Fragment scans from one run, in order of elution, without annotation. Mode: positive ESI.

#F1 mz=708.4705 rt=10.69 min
102.0710 61
124.0789 96
273.1761 76
380.2289 65
409.2490 100
437.2719 63
438.2777 66
447.2784 78
493.3168 83
496.8233 86
526.3481 71
554.3578 93
583.3707 72
641.4150 88
641.9164 66
674.2359 63
679.4311 75
706.6631 76

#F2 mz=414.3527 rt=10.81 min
91.0514 4
107.9692 4
134.0868 4
162.9976 5
177.1148 4
244.1506 5
269.1163 4
278.8987 4
301.2259 4
311.1810 4
314.2323 4
327.2152 5
369.2359 4
371.2109 5
372.1983 4
380.6562 4
384.1158 4
414.3545 100

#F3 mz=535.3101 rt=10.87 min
111.0403 10
162.9889 8
184.0244 8
184.0729 8
184.9856 8
230.0232 9
233.0146 10
243.1112 8
253.0329 8
256.2495 8
262.2379 9
267.0434 11
270.8577 9
345.9936 8
367.2465 8
370.1972 11
532.3802 10
535.3135 100

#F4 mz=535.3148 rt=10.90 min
208.0938 10
239.0412 9
245.0067 10
255.0460 11
275.1946 9
279.1329 10
281.0226 10
287.0968 11
343.2232 11
353.1759 9
367.1300 13
401.2545 10
422.1505 10
461.5022 10
480.1613 15
531.3785 11
532.3958 26
535.3160 100

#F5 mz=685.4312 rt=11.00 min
102.0690 11
152.9978 8
168.1018 8
173.1078 7
182.1201 8
305.8828 8
377.2238 9
416.9309 7
445.2805 8
467.8117 8
474.3081 8
513.3339 9
518.5945 8
525.3297 8
609.1351 8
641.4357 11
683.4343 10
685.4312 100

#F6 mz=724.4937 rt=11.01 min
186.1270 16
267.1787 24
377.2275 21
397.2588 26
409.2684 22
409.7638 19
496.3345 25
583.3876 18
602.3833 16
620.0709 18
670.4455 34
685.4281 100
686.4367 76
691.1890 15
699.4490 16
721.2514 16
721.3480 16
724.4837 55

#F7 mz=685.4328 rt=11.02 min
172.1030 12
209.1392 12
319.2242 12
415.0190 12
434.5240 12
435.9548 12
447.2948 17
525.3684 12
525.8406 12
538.3331 12
564.3588 12
565.6110 12
639.4188 13
641.4210 13
641.9343 14
670.4498 14
683.6449 13
685.4334 100

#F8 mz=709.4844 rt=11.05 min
261.1570 44
345.2270 50
389.2475 49
409.2614 55
409.7674 56
437.2810 62
438.2899 48
438.7837 78
447.2934 49
467.8014 56
551.3600 46
554.3762 50
583.3857 74
613.4005 70
643.1163 45
670.9482 52
706.4826 57
709.4839 100

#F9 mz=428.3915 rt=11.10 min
96.9203 3
158.9642 13
161.1336 3
167.8850 3
173.1388 3
182.9685 3
191.1039 3
207.1649 3
230.1533 3
245.1821 3
291.1885 4
311.3002 5
319.3194 3
327.2326 3
348.2367 3
412.3621 6
417.2490 4
428.3914 100

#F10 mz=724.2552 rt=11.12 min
108.0825 24
157.1064 36
186.1255 36
247.8304 23
376.2486 23
397.2521 24
448.9586 26
466.7895 23
479.5499 24
494.3459 25
525.8496 35
563.3832 24
642.9329 27
714.7944 27
721.2798 36
721.4940 48
721.8775 25
724.2479 100

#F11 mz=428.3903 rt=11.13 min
111.0791 6
132.9828 6
140.1485 6
156.9894 7
158.9647 7
183.0197 7
226.9504 11
232.0876 6
259.1256 7
267.0673 6
287.1678 6
294.2414 7
294.9476 6
300.2334 6
327.2259 8
339.1965 6
413.3641 10
428.3909 100

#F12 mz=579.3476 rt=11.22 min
90.9798 13
107.9722 12
108.0383 13
158.9570 10
162.8452 13
213.0037 11
225.0770 12
227.0914 11
255.0596 14
287.1216 14
327.2086 14
328.2355 14
342.2356 11
373.2279 24
515.1218 12
576.4110 12
577.3656 21
579.3513 100

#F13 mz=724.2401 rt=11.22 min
87.0624 69
164.1008 60
244.1650 92
386.2521 62
393.2152 68
409.2586 90
415.9323 85
513.0137 60
525.8475 60
563.3652 68
566.0372 58
570.7196 76
621.4237 100
626.3917 63
641.4166 60
641.9227 75
706.4744 61
720.9713 59

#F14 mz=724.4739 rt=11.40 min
157.0938 38
175.1294 54
351.2126 100
380.2339 60
408.9930 47
429.2726 54
438.2813 40
438.7815 41
525.3377 42
554.3485 62
570.6864 37
583.3620 50
635.0829 42
660.2556 39
699.4745 61
712.2914 42
721.4538 57
724.4706 90

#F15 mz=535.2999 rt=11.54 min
162.9887 24
175.9583 15
176.9935 14
190.9524 13
233.0910 19
289.0118 13
299.1840 12
315.1897 11
329.0377 15
355.2348 12
399.2665 16
444.3476 12
475.2512 14
518.3977 19
533.3127 17
533.4000 18
533.4551 13
535.2991 100

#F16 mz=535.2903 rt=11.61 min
89.0617 10
90.9684 10
132.9774 11
153.0776 12
155.0219 11
158.9395 11
230.9612 11
260.0746 13
264.9605 14
267.9685 12
271.1277 11
343.1968 13
399.7679 10
401.2080 10
425.1915 11
449.1673 11
487.3091 14
535.2912 100

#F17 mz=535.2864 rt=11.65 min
118.9567 15
132.9850 17
159.0655 16
162.9854 13
171.0853 17
239.0334 12
267.2466 22
289.1450 16
325.1953 13
351.2006 17
353.2114 21
397.2155 12
409.1416 13
447.2554 12
482.1914 15
496.1988 12
533.3112 15
535.2859 100

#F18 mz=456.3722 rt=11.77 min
99.0880 9
107.9528 7
160.0301 8
184.9596 7
210.1713 7
211.1061 7
217.0596 7
230.1278 8
254.8778 7
273.1006 9
315.1242 7
325.1968 9
340.2799 7
373.4169 8
418.1616 8
427.3288 8
454.3162 7
456.3732 100

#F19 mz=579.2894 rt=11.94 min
87.9696 12
159.0284 12
175.0395 13
179.0492 11
184.0524 10
229.0459 10
243.0819 10
289.0388 12
305.0539 10
327.1944 22
328.1995 11
373.1896 21
374.1924 19
446.0664 11
453.3760 10
506.1080 11
577.4334 10
579.2899 100

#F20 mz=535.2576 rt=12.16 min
163.0891 11
211.0844 8
231.0800 8
233.0483 9
253.0922 8
261.0791 9
287.0745 8
290.1525 12
300.8371 9
353.0297 8
368.9134 9
389.1712 10
477.1700 8
478.2953 9
501.2083 11
533.2955 13
533.3373 8
535.2559 100

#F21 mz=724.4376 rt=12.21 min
146.0874 26
168.0939 29
235.0032 26
244.1467 26
321.3821 27
357.8656 29
396.8992 34
409.7403 41
419.4922 27
438.2545 65
447.2623 26
487.7911 29
525.2997 36
552.0092 36
612.3460 39
643.6927 30
699.9076 42
724.4335 100

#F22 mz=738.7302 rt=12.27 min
175.1333 20
377.2155 35
380.2241 23
390.2131 21
397.9872 19
416.2560 30
512.9952 18
525.3201 23
525.8421 24
531.6688 19
555.3490 25
670.4313 27
699.4442 22
728.4717 46
728.9630 23
735.7128 20
736.2407 24
738.7361 100

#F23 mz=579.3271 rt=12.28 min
87.0511 10
125.0517 11
184.0994 14
187.0701 14
246.0542 11
251.9482 13
255.0499 11
272.8326 10
373.2158 10
376.3549 11
409.2370 12
449.1825 10
453.1939 13
523.1689 13
551.3283 14
576.3892 13
577.4471 10
579.3287 100

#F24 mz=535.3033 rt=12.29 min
129.9788 12
202.0375 9
221.0102 9
223.1342 9
261.0147 10
263.0452 10
293.1683 10
313.2420 9
325.3327 10
329.7181 12
331.1490 10
341.1093 9
467.2279 9
479.2496 10
532.3712 9
533.3070 9
533.3651 9
535.3047 100

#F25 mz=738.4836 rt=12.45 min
389.9384 33
409.2526 42
429.2701 34
448.5471 33
456.2551 33
496.8158 32
513.3498 40
554.3485 42
612.3958 38
621.4009 42
641.6511 32
679.4338 39
723.9775 36
733.6434 36
735.4872 58
735.8896 38
736.4452 33
738.4879 100

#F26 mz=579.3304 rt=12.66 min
182.0449 8
202.0803 7
233.0718 7
241.0662 9
270.2160 8
271.1350 8
315.1243 8
325.3155 7
327.2174 14
370.1954 7
372.0988 9
373.2276 7
377.1198 7
407.1857 10
466.9841 9
565.0622 8
577.7064 7
579.3243 100

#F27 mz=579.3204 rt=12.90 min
111.0876 11
184.9671 10
205.0758 12
220.9933 17
255.0485 11
273.0533 9
279.1108 9
285.2852 10
327.2089 15
328.2189 9
355.1325 9
373.2149 21
375.0989 10
397.3530 10
443.1904 10
495.2162 12
577.3443 12
579.3209 100

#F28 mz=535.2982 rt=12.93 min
90.9717 12
113.1230 15
225.0929 12
239.0368 12
271.1024 11
329.0800 11
399.0390 10
399.1582 11
400.9872 14
401.1663 11
405.2418 10
412.1539 11
449.8051 11
450.1985 10
468.2425 10
532.3694 20
533.3083 15
535.2993 100

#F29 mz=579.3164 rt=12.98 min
155.0660 10
163.9419 8
169.0409 9
224.0641 8
246.0535 9
255.0356 8
271.1269 9
288.1345 8
311.1472 10
328.2094 8
343.1667 8
391.0437 8
442.2342 8
444.2914 9
557.2681 9
558.5734 9
577.3186 8
579.3152 100

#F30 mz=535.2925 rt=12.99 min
53.0402 10
111.0618 11
140.0357 12
146.9100 10
177.0765 11
185.9866 11
189.0053 11
190.9561 11
233.0889 10
299.0300 10
370.1390 10
477.1989 10
489.2786 10
491.2048 10
491.2973 11
532.3641 10
533.2958 15
535.2959 100

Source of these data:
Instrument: maXis
Sample: method: C18 reversed phase, positive mode, maXis Impact; run type: blank
Dataset: Metabolome vs Metagenome Project
Tags: Bacteria, ISS
Accession: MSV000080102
